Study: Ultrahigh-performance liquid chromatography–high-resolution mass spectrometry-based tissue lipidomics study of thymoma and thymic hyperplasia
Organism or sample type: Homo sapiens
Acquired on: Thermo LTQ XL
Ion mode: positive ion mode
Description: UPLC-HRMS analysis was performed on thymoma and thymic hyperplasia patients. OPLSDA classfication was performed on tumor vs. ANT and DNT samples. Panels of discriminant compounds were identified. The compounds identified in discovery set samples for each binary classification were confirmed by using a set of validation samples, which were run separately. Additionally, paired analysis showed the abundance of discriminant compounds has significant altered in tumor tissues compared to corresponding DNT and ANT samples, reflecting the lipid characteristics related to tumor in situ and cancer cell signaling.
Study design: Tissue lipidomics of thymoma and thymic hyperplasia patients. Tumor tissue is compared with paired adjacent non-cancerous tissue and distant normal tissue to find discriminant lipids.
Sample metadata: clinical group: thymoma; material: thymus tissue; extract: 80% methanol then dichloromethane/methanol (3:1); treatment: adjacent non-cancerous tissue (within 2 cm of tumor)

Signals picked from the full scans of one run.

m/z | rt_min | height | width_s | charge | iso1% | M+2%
186.149 | 17.59 | 3.4e3 | 9 | - | - | -
953.792 | 17.59 | 3.4e3 | 12 | - | - | -
881.835 | 17.60 | 2.1e4 | 11 | - | - | -
429.417 | 17.60 | 1.2e4 | 11 | - | - | -
384.323 | 17.60 | 9.7e3 | 15 | - | - | -
937.818 | 17.60 | 4.9e3 | 11 | - | - | -
383.338 | 17.60 | 4.0e3 | 7 | - | - | -
885.787 | 17.60 | 3.8e3 | 16 | - | - | -
912.805 | 17.60 | 3.5e3 | 14 | - | - | -
300.202 | 17.62 | 4.1e3 | 15 | - | - | -
385.340 | 17.64 | 7.6e3 | 18 | - | - | -
984.894 | 17.64 | 3.8e3 | 12 | 1 | 61 | -
882.839 | 17.65 | 5.7e3 | 14 | - | - | -
189.087 | 17.65 | 3.4e3 | 17 | - | - | -
896.854 | 17.65 | 3.3e3 | 12 | - | - | -
947.882 | 17.67 | 5.8e3 | 17 | - | - | -
172.076 | 17.69 | 3.6e3 | 12 | - | - | -
384.394 | 17.69 | 3.2e3 | 11 | - | - | -
894.846 | 17.70 | 1.0e4 | 16 | - | - | -
163.133 | 17.70 | 4.5e3 | 28 | - | - | -
864.807 | 17.70 | 3.8e3 | 8 | - | - | -
385.368 | 17.70 | 3.6e3 | 4 | - | - | -
431.383 | 17.70 | 3.3e3 | 10 | - | - | -
429.380 | 17.72 | 3.7e3 | 7 | - | - | -
180.081 | 17.72 | 3.6e3 | 19 | - | - | -
920.862 | 17.74 | 1.4e4 | 15 | 1 | 87 | -
946.878 | 17.75 | 8.5e3 | 15 | - | - | -
895.850 | 17.75 | 5.7e3 | 20 | - | - | -
913.819 | 17.75 | 3.3e3 | 12 | - | - | -
962.907 | 17.78 | 9.7e3 | 5 | - | - | -
384.411 | 17.78 | 4.3e3 | 21 | - | - | -
960.894 | 17.80 | 2.5e4 | 12 | 1 | 78 | -
339.337 | 17.82 | 3.8e3 | 11 | - | - | -
272.938 | 17.82 | 3.5e3 | 39 | - | - | -
934.878 | 17.83 | 3.2e4 | 10 | 1 | 54 | -
429.417 | 17.83 | 1.2e4 | 14 | - | - | -
909.865 | 17.83 | 1.2e4 | 15 | - | - | -
385.361 | 17.83 | 8.7e3 | 35 | - | - | -
384.391 | 17.83 | 4.3e3 | 6 | - | - | -
965.851 | 17.83 | 4.0e3 | 11 | - | - | -
198.151 | 17.85 | 8.9e3 | 8 | - | - | -
338.324 | 17.85 | 5.3e3 | 11 | - | - | -
102.130 | 17.88 | 6.9e3 | 4 | - | - | -
426.324 | 17.88 | 3.5e3 | 7 | - | - | -
